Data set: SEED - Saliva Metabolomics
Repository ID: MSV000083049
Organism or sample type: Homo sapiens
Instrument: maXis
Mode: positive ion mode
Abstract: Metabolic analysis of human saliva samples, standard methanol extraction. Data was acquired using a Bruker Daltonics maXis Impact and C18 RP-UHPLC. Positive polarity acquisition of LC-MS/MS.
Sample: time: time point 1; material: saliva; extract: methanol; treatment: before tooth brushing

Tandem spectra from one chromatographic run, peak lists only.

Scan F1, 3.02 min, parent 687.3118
MZ | rel. int.
---: | ---:
226.1242 | 999
70.0679 | 477
155.0848 | 370
115.0895 | 349
129.1046 | 343
157.1011 | 313
354.1856 | 282
169.1013 | 278
244.1341 | 277
141.1070 | 268
283.1464 | 261
198.1287 | 251
127.0900 | 243
195.1182 | 207
380.2014 | 207
266.1181 | 189
283.1830 | 171
243.1487 | 158
380.2272 | 150
126.0579 | 148
101.0739 | 139
185.0966 | 139
297.1638 | 136
593.3312 | 134
323.1791 | 132
337.1556 | 129
340.2070 | 128
167.1229 | 128
186.0928 | 117
249.1674 | 116
451.2408 | 112
252.1399 | 110
208.1140 | 110
266.1583 | 109
186.1285 | 106
213.1291 | 104

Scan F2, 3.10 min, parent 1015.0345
MZ | rel. int.
---: | ---:
1013.4862 | 999
1015.0347 | 934
155.0824 | 446
244.1304 | 350
294.0915 | 276
127.0870 | 261
548.3170 | 230
226.1192 | 212
791.4383 | 203
380.2278 | 174
937.4972 | 144
252.1353 | 135
937.9949 | 129
391.1418 | 120
451.2692 | 111
354.1796 | 94
792.4482 | 92
938.4941 | 89
70.0668 | 82
266.1150 | 79
694.3812 | 77
477.2792 | 76
297.1556 | 74
283.1382 | 70
349.1877 | 69
295.0959 | 67
354.2153 | 67
341.1814 | 59
549.3257 | 57
126.0541 | 55
337.1525 | 51
695.3972 | 51
156.0858 | 50
195.1148 | 49
674.3255 | 47
712.3732 | 47

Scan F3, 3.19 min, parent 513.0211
MZ | rel. int.
---: | ---:
256.0161 | 999
258.0132 | 558
257.0186 | 110
260.0103 | 71
259.0156 | 59

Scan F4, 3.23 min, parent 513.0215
MZ | rel. int.
---: | ---:
256.0161 | 999
258.0134 | 591
257.0198 | 105
260.0103 | 67
259.0153 | 46
511.2741 | 21
261.0116 | 13
70.0672 | 11
136.0776 | 11

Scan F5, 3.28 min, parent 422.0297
MZ | rel. int.
---: | ---:
281.9961 | 999
283.9937 | 573
405.0025 | 448
407.0000 | 252
282.9986 | 150
406.0047 | 70
284.9960 | 53
285.9910 | 38
377.0087 | 37
408.0020 | 37
309.0048 | 30
266.9846 | 27
311.0030 | 25
408.9974 | 20
379.0050 | 19
268.9819 | 12
337.0034 | 11
171.9722 | 11
198.9817 | 10

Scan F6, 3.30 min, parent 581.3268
MZ | rel. int.
---: | ---:
279.1358 | 999
309.6914 | 366
261.1649 | 320
327.2158 | 290
280.1388 | 159
247.1679 | 157
214.1326 | 153
310.1945 | 153
70.0667 | 122
213.1396 | 107
544.2767 | 98
358.2201 | 95
197.1050 | 94
295.6935 | 86
195.1153 | 84
299.2206 | 84
328.2169 | 78
529.3168 | 77
424.2683 | 74
266.1510 | 71
358.7213 | 67
363.2045 | 55
199.1433 | 50
335.2134 | 49
432.2620 | 46
545.2748 | 43
407.2461 | 40
253.1493 | 40
521.3270 | 38
442.2659 | 38
281.1409 | 37
503.3017 | 36
140.0828 | 35
233.1336 | 33
126.0573 | 33
406.7405 | 32

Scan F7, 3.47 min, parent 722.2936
MZ | rel. int.
---: | ---:
136.0778 | 999
248.0901 | 453
231.0636 | 357
133.0617 | 318
279.1005 | 249
336.1233 | 242
213.0536 | 196
411.1547 | 152
137.0800 | 151
251.1040 | 143
249.1619 | 129
230.0803 | 126
393.1443 | 106
277.1577 | 93
202.0869 | 81
422.1683 | 81
250.1214 | 78
471.1915 | 77
221.0954 | 76
185.0580 | 71
249.0932 | 69
278.1164 | 65
273.0902 | 65
365.1505 | 63
499.1874 | 59
259.1039 | 55
394.1372 | 53
233.0936 | 52
252.1049 | 48
91.0553 | 45
594.2245 | 44
337.1271 | 44
568.2120 | 44
119.0513 | 43
188.0677 | 41
86.0984 | 41

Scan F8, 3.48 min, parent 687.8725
MZ | rel. int.
---: | ---:
687.8726 | 999
480.2874 | 144
229.1576 | 108
383.2337 | 64
268.1442 | 61
631.3308 | 60
481.2872 | 41
631.8306 | 39
618.3131 | 37
496.7621 | 36
434.2368 | 36
252.1355 | 33
309.6627 | 32
358.1888 | 31
155.0850 | 29
286.1819 | 28
434.7360 | 26
632.3369 | 25
536.2996 | 21
619.3213 | 20
448.2295 | 17
240.1477 | 17
352.7029 | 17
545.2895 | 16
425.7265 | 15
70.0667 | 15
482.7641 | 15
230.1583 | 14
578.3183 | 14
297.1720 | 13
574.3058 | 13
561.2911 | 13
384.2408 | 13
270.1463 | 12
573.7991 | 12
212.1449 | 11

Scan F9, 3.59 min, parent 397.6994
MZ | rel. int.
---: | ---:
110.0730 | 999
120.0835 | 328
225.1035 | 143
231.1258 | 130
83.0628 | 108
194.0944 | 99
202.1118 | 93
277.1412 | 93
258.1032 | 90
314.1382 | 90
275.1304 | 87
176.1206 | 85
70.0674 | 77
241.1372 | 73
93.0445 | 72
395.2164 | 68
112.0902 | 65
267.1100 | 64
239.1205 | 61
103.0553 | 56
249.1404 | 54
129.1049 | 51
304.1614 | 51
139.0555 | 50
177.0784 | 48
197.1053 | 48
379.1928 | 46
138.0682 | 45
301.1520 | 45
208.1116 | 45
84.0842 | 44
236.1159 | 43
321.1734 | 42
111.0754 | 41
240.1065 | 41
86.1003 | 40

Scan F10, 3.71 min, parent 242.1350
MZ | rel. int.
---: | ---:
168.0607 | 999
170.0579 | 237
116.0644 | 206
151.0339 | 164
115.0568 | 150
169.0637 | 69
153.0335 | 64
133.0912 | 61
131.0755 | 60
132.0832 | 48
117.0634 | 23
166.0447 | 21
143.0630 | 19
186.0712 | 17
139.0338 | 16
130.0677 | 13
171.0612 | 13
152.0370 | 12

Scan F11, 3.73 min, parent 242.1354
MZ | rel. int.
---: | ---:
168.0610 | 999
170.0582 | 239
116.0646 | 233
151.0341 | 170
115.0570 | 169
131.0757 | 163
169.0640 | 72
153.0335 | 71
133.0914 | 59
132.0826 | 58
166.0450 | 55
139.0343 | 40
130.0681 | 30
117.0642 | 24
143.0633 | 19
167.0292 | 19
186.0707 | 16
141.0316 | 13
103.0563 | 13
184.0565 | 12
152.0377 | 11
169.0272 | 11
127.0334 | 10

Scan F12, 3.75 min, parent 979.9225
MZ | rel. int.
---: | ---:
203.1428 | 999
86.0992 | 856
500.3145 | 818
582.2607 | 605
697.2885 | 525
167.0847 | 508
280.1702 | 472
242.1358 | 470
339.1761 | 405
796.3603 | 398
298.1823 | 376
524.3154 | 375
453.2176 | 369
185.0960 | 323
587.3545 | 316
411.2676 | 291
528.3442 | 278
254.1165 | 275
244.0975 | 245
680.2607 | 228
311.1776 | 227
501.3164 | 200
204.0930 | 199
637.3984 | 194
869.3353 | 193
383.2725 | 191
270.1840 | 182
227.1779 | 180
583.2601 | 178
157.1000 | 171
698.2921 | 169
742.4475 | 168
367.2063 | 167
228.1381 | 166
359.1264 | 165
719.2720 | 159

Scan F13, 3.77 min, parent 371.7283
MZ | rel. int.
---: | ---:
211.1488 | 999
183.1528 | 837
187.1114 | 757
86.0989 | 281
312.1611 | 224
215.1090 | 185
184.1553 | 173
142.0910 | 168
127.0897 | 162
70.0673 | 142
106.0531 | 116
212.1520 | 95
188.1141 | 76
311.2206 | 63
169.1000 | 62
213.1608 | 62
88.0425 | 61
72.0834 | 61
282.2240 | 59
124.0790 | 56
110.0734 | 55
185.1659 | 52
189.1174 | 52
310.2215 | 47
326.1717 | 44
69.0721 | 39
120.0846 | 33
170.0642 | 30
82.0665 | 28
216.1026 | 27
170.0877 | 27
114.0937 | 26
71.0722 | 25
231.1311 | 25

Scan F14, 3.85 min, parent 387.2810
MZ | rel. int.
---: | ---:
205.1356 | 999
178.1241 | 257
206.1388 | 112
196.1347 | 30
179.1275 | 24
223.1475 | 14
203.1192 | 11

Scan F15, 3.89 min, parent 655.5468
MZ | rel. int.
---: | ---:
136.0794 | 999
110.0735 | 251
376.1935 | 203
133.0639 | 182
275.1303 | 180
119.0518 | 124
137.0843 | 114
258.1069 | 98
247.1371 | 95
248.0947 | 94
458.2495 | 87
212.1082 | 83
652.3677 | 81
202.0859 | 80
249.1642 | 79
279.1401 | 77
251.1075 | 73
375.2115 | 71
129.1040 | 68
86.0987 | 65
231.0721 | 57
155.0854 | 57
217.1399 | 56
466.2248 | 56
588.2883 | 54
279.1004 | 53
120.0831 | 52
411.1627 | 52
570.3033 | 52
195.1203 | 50
91.0563 | 50
331.1890 | 49
336.1295 | 49
473.2499 | 46
555.3068 | 46
278.1585 | 41

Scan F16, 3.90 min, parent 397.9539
MZ | rel. int.
---: | ---:
110.0742 | 999
120.0852 | 212
231.1285 | 158
176.1238 | 147
70.0666 | 108
368.1901 | 89
277.1506 | 80
83.0633 | 75
232.1350 | 74
379.1931 | 64
225.1018 | 61
339.1847 | 60
179.1066 | 59
383.6950 | 59
240.1341 | 56
221.1060 | 52
84.0814 | 50
278.1493 | 49

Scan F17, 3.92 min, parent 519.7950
MZ | rel. int.
---: | ---:
235.1249 | 999
86.0994 | 440
215.1431 | 365
207.1284 | 320
132.1053 | 258
110.0747 | 241
136.0784 | 235
398.1905 | 227
459.2443 | 172
166.0654 | 161
155.0854 | 159
431.2517 | 153
236.1271 | 141
197.1336 | 117
301.1363 | 107
273.1406 | 100
477.2574 | 91
335.1791 | 81
208.1301 | 67
399.2686 | 60
70.0671 | 56
399.1893 | 56
170.1219 | 52
449.2630 | 52
239.1425 | 52
245.1923 | 50
460.2487 | 49
432.2536 | 48
133.1075 | 47
243.1410 | 47
120.0834 | 47
261.1277 | 45
370.1972 | 45
240.1741 | 43
216.1472 | 41
307.1808 | 40

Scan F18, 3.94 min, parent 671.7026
MZ | rel. int.
---: | ---:
263.1455 | 999
70.0682 | 238
136.0795 | 234
264.1501 | 213
664.8763 | 207
573.8046 | 206
323.1797 | 189
665.3810 | 179
585.3172 | 149
226.1244 | 144
574.3044 | 128
212.1449 | 109
129.1055 | 97
665.8779 | 91
268.1501 | 84
295.1816 | 69
252.1383 | 65
183.1526 | 61
496.7632 | 59
115.0894 | 56
120.0838 | 55
497.2626 | 54
101.0734 | 54
195.1173 | 54
181.1029 | 52
622.3308 | 51
155.0858 | 49
84.0833 | 47
209.0978 | 44
166.0905 | 43
324.1873 | 41
187.1111 | 41
574.8105 | 41
618.3226 | 41
448.2398 | 40
376.2000 | 39

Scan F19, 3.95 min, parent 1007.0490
MZ | rel. int.
---: | ---:
1007.0482 | 999
585.3145 | 81
226.1229 | 28
263.1449 | 25
586.3129 | 23
129.1057 | 21
323.1804 | 20
1005.4968 | 18
1005.2501 | 17
126.0595 | 15
714.3898 | 13
136.0771 | 13
394.2183 | 12
875.4766 | 11
86.1003 | 10
325.1660 | 9
664.8795 | 9
862.9793 | 8
268.1489 | 8
933.5179 | 8
665.3842 | 8
324.1786 | 8
1003.4884 | 8
295.1832 | 8
1004.9781 | 7
244.1375 | 7
875.9721 | 7
850.4451 | 7
933.0111 | 7
861.4709 | 7
587.3195 | 7
878.4238 | 6
1003.8325 | 6
204.0899 | 6
264.1488 | 6
862.4874 | 6

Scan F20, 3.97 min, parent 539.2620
MZ | rel. int.
---: | ---:
263.1451 | 999
249.1297 | 250
264.1485 | 227
120.0840 | 174
70.0674 | 135
231.1191 | 107
250.1336 | 55
217.1411 | 50
186.0966 | 48
121.0872 | 43
277.1258 | 37
265.1554 | 34
166.0896 | 32
204.1082 | 26
136.0783 | 23
102.0559 | 20
245.1347 | 16
110.0749 | 16
129.1063 | 16
137.0825 | 15
71.0688 | 13
148.0799 | 13
86.0986 | 13
410.2192 | 13
84.0848 | 12
158.0974 | 12
433.2271 | 12
167.0901 | 11
434.2349 | 11
285.1359 | 11
232.1192 | 10
186.0761 | 10
226.1648 | 10
273.1343 | 10

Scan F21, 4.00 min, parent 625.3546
MZ | rel. int.
---: | ---:
622.0419 | 999
623.0456 | 256
540.0193 | 133
477.9987 | 56
558.0269 | 45
386.7352 | 38
120.0846 | 35
393.9792 | 35
195.1186 | 34
476.0056 | 31
233.1351 | 26
415.9809 | 25
541.0195 | 22
338.2083 | 21
136.0813 | 21
455.9943 | 20
331.9625 | 17
420.2318 | 16
413.9851 | 15
116.0744 | 15
535.2977 | 14
226.1242 | 14
70.0663 | 13
351.9647 | 12
126.0590 | 12
269.9430 | 12
387.2407 | 12
435.2661 | 12
438.2448 | 12
323.1793 | 10
338.7113 | 10

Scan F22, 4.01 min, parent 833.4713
MZ | rel. int.
---: | ---:
286.1833 | 999
438.2439 | 429
116.0737 | 389
386.7350 | 379
535.2999 | 334
338.2073 | 313
323.1785 | 311
811.4595 | 308
183.1524 | 301
226.1235 | 283
811.9637 | 258
387.2373 | 257
70.0678 | 254
211.1507 | 249
195.1190 | 244
420.2308 | 231
614.3391 | 221
120.0841 | 217
622.6863 | 217
729.4091 | 212
435.2632 | 202
287.1838 | 199
519.3116 | 188
623.0180 | 187
732.3909 | 187
517.2897 | 187
341.1882 | 183
632.3546 | 177
136.0784 | 170
481.2988 | 159
435.7679 | 156
590.3338 | 152
623.3552 | 152
126.0584 | 138
754.9233 | 132
755.4190 | 131

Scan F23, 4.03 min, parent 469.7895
MZ | rel. int.
---: | ---:
225.1042 | 999
110.0742 | 676
86.0993 | 409
133.0892 | 395
132.1048 | 390
136.0794 | 389
372.1743 | 352
89.0628 | 328
177.1168 | 254
197.1092 | 246
166.0656 | 231
235.1261 | 225
424.7162 | 217
155.0863 | 201
208.0776 | 182
207.1294 | 179
167.0971 | 173
152.0862 | 166
70.0675 | 107
410.7192 | 92
285.1425 | 91
373.1783 | 86
179.0972 | 80
127.0898 | 78
178.1199 | 74
195.0918 | 73
226.1057 | 72
138.0701 | 71
277.1295 | 71
398.1903 | 71
120.0842 | 68
442.1793 | 66
111.0776 | 65
261.1316 | 61
411.2193 | 60
273.1394 | 60

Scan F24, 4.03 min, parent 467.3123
MZ | rel. int.
---: | ---:
110.0743 | 999
225.1037 | 989
89.0630 | 563
132.1058 | 485
86.0991 | 465
136.0800 | 440
133.0891 | 437
197.1079 | 426
372.1774 | 404
235.1257 | 403
208.0767 | 347
177.1180 | 241
207.1291 | 226
166.0653 | 225
152.0861 | 196
155.0888 | 184
120.0836 | 181
167.0977 | 172
277.1243 | 161
285.1419 | 149
179.0978 | 146
424.7196 | 129
102.0714 | 120
144.0813 | 119
261.1281 | 113
442.1785 | 112
354.1626 | 110
257.1438 | 105
226.1083 | 101
240.1763 | 95
396.1736 | 92
233.1366 | 92
425.2176 | 91
195.0914 | 91
207.0955 | 90
398.1912 | 85

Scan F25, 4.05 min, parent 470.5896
MZ | rel. int.
---: | ---:
225.1041 | 999
110.0747 | 931
86.0988 | 430
235.1247 | 344
136.0796 | 338
372.1765 | 293
197.1085 | 274
155.0857 | 254
132.1051 | 224
166.0647 | 197
207.1290 | 191
208.0765 | 176
152.0862 | 168
167.0968 | 133
120.0850 | 121
424.7170 | 121
285.1410 | 113
195.0937 | 97
249.1302 | 96
226.1049 | 93
179.0964 | 92
240.1774 | 90
70.0673 | 85
410.7187 | 84
373.1795 | 82
277.1270 | 79
207.0919 | 79
111.0788 | 71
442.1880 | 65
414.1877 | 63
425.2173 | 61
180.0810 | 60
273.1417 | 59
261.1288 | 57
354.1653 | 55
318.1492 | 52

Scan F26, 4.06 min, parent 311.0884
MZ | rel. int.
---: | ---:
156.0809 | 999
156.0157 | 407
108.0477 | 370
311.0880 | 192
92.0524 | 163
245.1100 | 142
218.0283 | 106
154.0655 | 97
173.0633 | 94
155.0726 | 79
157.0836 | 65
230.0858 | 55
141.0568 | 43
127.0538 | 36
93.0577 | 22
157.0175 | 21
157.0526 | 20
109.0505 | 20
158.0121 | 14
246.1137 | 14
125.0628 | 11
99.0581 | 11
139.0411 | 10

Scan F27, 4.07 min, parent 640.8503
MZ | rel. int.
---: | ---:
333.0710 | 999
263.1457 | 296
334.0755 | 92
264.1471 | 67
533.3194 | 64
323.1816 | 42
585.3162 | 38
226.1237 | 34
335.0697 | 32
212.1458 | 29
261.1322 | 28
233.1368 | 27
70.0680 | 27
462.2830 | 24
136.0785 | 24
155.0841 | 23
120.0839 | 23
252.1389 | 22
505.3232 | 22
408.2762 | 18
625.3481 | 17
195.1175 | 16
586.3152 | 16
188.1116 | 16
534.3179 | 16
166.0928 | 15
436.2657 | 14
324.1805 | 13
434.2878 | 13
365.2263 | 13
110.0759 | 13
295.1855 | 12
337.2318 | 12
234.1368 | 12
349.1981 | 12
187.1132 | 12

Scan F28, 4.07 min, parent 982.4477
MZ | rel. int.
---: | ---:
528.3514 | 999
219.1412 | 823
310.2212 | 758
211.1502 | 639
455.1907 | 407
423.3066 | 391
699.2639 | 346
86.0992 | 313
584.2322 | 301
529.3595 | 258
798.3359 | 258
213.1641 | 251
183.1543 | 244
340.1590 | 231
185.1714 | 202
360.1125 | 198
700.2680 | 178
245.0818 | 160
639.2151 | 152
355.0541 | 145
282.2236 | 139
311.2252 | 139
541.2371 | 116
395.3116 | 113
824.8949 | 111
212.1547 | 107
442.1707 | 106
424.3084 | 101
473.2027 | 99
409.1789 | 98
312.1630 | 95
774.8561 | 92
456.1884 | 88
342.1003 | 86
318.2081 | 85
70.0671 | 79

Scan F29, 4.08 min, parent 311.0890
MZ | rel. int.
---: | ---:
156.0811 | 999
108.0478 | 451
156.0155 | 340
92.0526 | 202
311.0891 | 131
154.0654 | 128
245.1097 | 122
173.0631 | 110
218.0293 | 81
230.0867 | 66
155.0729 | 62
157.0841 | 59
141.0572 | 52
127.0544 | 49
109.0507 | 24
93.0575 | 22
158.0121 | 21
110.0629 | 16
126.0711 | 16
65.0416 | 16
157.0193 | 13
157.0533 | 13
140.0493 | 12
125.0619 | 12

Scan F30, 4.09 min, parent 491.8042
MZ | rel. int.
---: | ---:
133.0898 | 999
89.0629 | 972
177.1163 | 276
90.0662 | 192
86.0988 | 169
110.0764 | 162
144.0804 | 147
407.7019 | 110
87.0423 | 101
80.0584 | 98
120.0865 | 98
166.0947 | 89
391.2150 | 89
102.0710 | 86
239.1610 | 85

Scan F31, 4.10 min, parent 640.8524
MZ | rel. int.
---: | ---:
263.1463 | 999
323.1793 | 188
136.0797 | 179
264.1488 | 166
505.3251 | 142
533.3220 | 125
226.1228 | 99
585.3168 | 95
252.1416 | 94
70.0675 | 94
434.2907 | 91
436.2652 | 91
233.1349 | 86
212.1472 | 80
534.3193 | 75
167.1237 | 71
261.1313 | 63
295.1863 | 58
120.0845 | 58
155.0866 | 54
217.1393 | 54
166.0941 | 53
198.1276 | 53
462.2761 | 51
365.2254 | 49
129.1082 | 49
167.0910 | 48
234.1390 | 47
408.2724 | 44
305.1682 | 43
209.0996 | 43
397.2260 | 42
586.3172 | 40
195.1209 | 40
337.2316 | 39
115.0922 | 38

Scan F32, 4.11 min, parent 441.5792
MZ | rel. int.
---: | ---:
110.0748 | 999
136.0792 | 329
396.1801 | 276
86.0998 | 225
132.1052 | 130
285.1479 | 121
257.1432 | 109
235.1273 | 102
120.0850 | 100
155.0901 | 95
414.1862 | 95
93.0477 | 94
207.1289 | 94
381.1997 | 90
123.0482 | 78
91.0581 | 75
249.1285 | 73
212.1289 | 65
119.0517 | 63
239.1251 | 59
70.0677 | 58
381.7006 | 58
393.8663 | 57
267.1147 | 56
278.1325 | 56
112.0924 | 54
384.7037 | 52
386.1944 | 52
177.1121 | 50
147.0494 | 48
278.9939 | 48

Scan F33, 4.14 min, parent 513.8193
MZ | rel. int.
---: | ---:
133.0901 | 999
89.0629 | 590
177.1162 | 420
120.0852 | 286
80.0567 | 202
144.0832 | 155
110.0751 | 128
84.0843 | 124
207.1183 | 117
221.1424 | 111
146.0990 | 106
102.0697 | 104
124.0836 | 101
136.0812 | 100
129.1071 | 96
254.1670 | 96
265.1736 | 87
197.1342 | 86
166.0945 | 79
84.0512 | 76
131.0836 | 74
203.1102 | 68

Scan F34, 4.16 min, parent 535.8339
MZ | rel. int.
---: | ---:
133.0902 | 999
89.0624 | 826
177.1173 | 493
144.0817 | 222
102.0705 | 179
221.1460 | 166
166.0952 | 131
87.0470 | 124
131.0742 | 123
124.0842 | 117
134.0965 | 113
178.1200 | 108
110.0751 | 96
188.1083 | 74
136.0800 | 70
129.1056 | 61
155.1022 | 60
111.0768 | 57
73.0334 | 56
349.1969 | 54
525.2922 | 50
244.1328 | 46
90.0691 | 42
135.0952 | 40
534.2786 | 38
283.1872 | 37
265.1722 | 36

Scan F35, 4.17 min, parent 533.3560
MZ | rel. int.
---: | ---:
133.0900 | 999
89.0634 | 679
177.1180 | 352
166.0942 | 158
124.0840 | 151
221.1459 | 138
102.0723 | 127
144.0806 | 118
155.1038 | 102
188.1080 | 101
131.0765 | 101
110.0745 | 99
134.0922 | 95
136.0802 | 95
87.0474 | 88
129.1050 | 86
175.1036 | 73
120.0848 | 60
90.0644 | 48
219.1354 | 46
126.0592 | 44
142.0741 | 43
287.1562 | 43
239.1479 | 42
122.0686 | 41
111.0772 | 38
218.1098 | 38
207.1243 | 37

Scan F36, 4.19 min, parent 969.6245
MZ | rel. int.
---: | ---:
684.4484 | 999
585.3774 | 572
685.4512 | 378
567.3670 | 357
969.6237 | 223
666.4365 | 202
586.3800 | 193
286.1852 | 188
454.2791 | 164
472.2911 | 155
571.3611 | 120
568.3708 | 119
549.3552 | 103
385.2558 | 100
648.4261 | 83
686.4541 | 83
667.4392 | 77
401.2523 | 76
284.2057 | 72
557.3829 | 70
656.4537 | 67
553.3502 | 57
397.2933 | 55
486.3074 | 54
436.2687 | 54
468.2951 | 52
587.3834 | 45
649.4265 | 45
383.2412 | 44
284.1700 | 42
302.1799 | 41
185.1350 | 41
572.3645 | 39
473.2933 | 39
455.2851 | 39
500.3249 | 37

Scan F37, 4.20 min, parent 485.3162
MZ | rel. int.
---: | ---:
157.1387 | 999
183.1544 | 943
286.1847 | 863
185.1346 | 823
86.0993 | 519
211.1511 | 495
284.1688 | 429
270.1545 | 328
284.2048 | 308
252.1412 | 241
454.2801 | 214
189.1297 | 199
70.0684 | 193
184.1578 | 187
185.1714 | 180
436.2675 | 167
302.1821 | 163
355.2111 | 161
401.2530 | 161
72.0836 | 154
189.0948 | 147
287.1864 | 147
215.1442 | 137
383.2392 | 110
171.0820 | 108
373.2201 | 102
288.1651 | 99
187.1503 | 98
158.1404 | 95
213.1676 | 95
169.1035 | 90
353.2290 | 89
225.2038 | 81
187.1144 | 80
373.2574 | 78
337.1980 | 75

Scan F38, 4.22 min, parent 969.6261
MZ | rel. int.
---: | ---:
684.4493 | 999
585.3783 | 681
567.3667 | 507
685.4520 | 366
286.1854 | 299
454.2796 | 298
472.2915 | 253
586.3812 | 251
666.4382 | 237
969.6260 | 218
568.3708 | 174
385.2559 | 173
284.2057 | 153
571.3613 | 151
549.3552 | 143
397.2930 | 136
401.2521 | 132
436.2693 | 131
648.4252 | 117
667.4442 | 117
656.4537 | 107
468.2968 | 98
383.2426 | 94
486.3069 | 93
686.4519 | 91
557.3820 | 88
553.3513 | 83
455.2832 | 78
211.1509 | 75
284.1690 | 72
302.1816 | 71
185.1349 | 70
473.2949 | 70
355.2095 | 62
649.4272 | 53
371.2423 | 52

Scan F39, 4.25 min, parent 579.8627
MZ | rel. int.
---: | ---:
133.0906 | 999
89.0631 | 641
177.1180 | 470
144.0819 | 205
124.0858 | 151
166.0950 | 136
221.1459 | 127
102.0715 | 122
87.0467 | 119
136.0812 | 116
155.1042 | 84
129.1050 | 72
146.1017 | 72
188.1096 | 62
309.2000 | 48
178.1219 | 47
265.1703 | 47
175.1019 | 46
232.1356 | 42
73.0310 | 41
90.0664 | 41
80.0589 | 40
243.1601 | 40
70.0676 | 38
134.0943 | 38
479.2607 | 37
210.1256 | 35
481.2786 | 33
131.0747 | 31

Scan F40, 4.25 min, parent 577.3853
MZ | rel. int.
---: | ---:
133.0910 | 999
89.0630 | 768
177.1177 | 494
136.0794 | 326
144.0815 | 319
155.1034 | 231
124.0859 | 198
146.1003 | 166
221.1435 | 133
166.0962 | 123
120.0856 | 92
129.1053 | 89
188.1095 | 89
110.0760 | 72
168.1174 | 65
80.0582 | 62
111.0772 | 62
87.0485 | 60
178.1195 | 57
202.0896 | 56
86.1002 | 55
267.1769 | 54
326.1699 | 54
243.1629 | 52
309.2044 | 47
135.1050 | 46
125.0835 | 46
394.1867 | 46
575.3287 | 45
479.2442 | 44
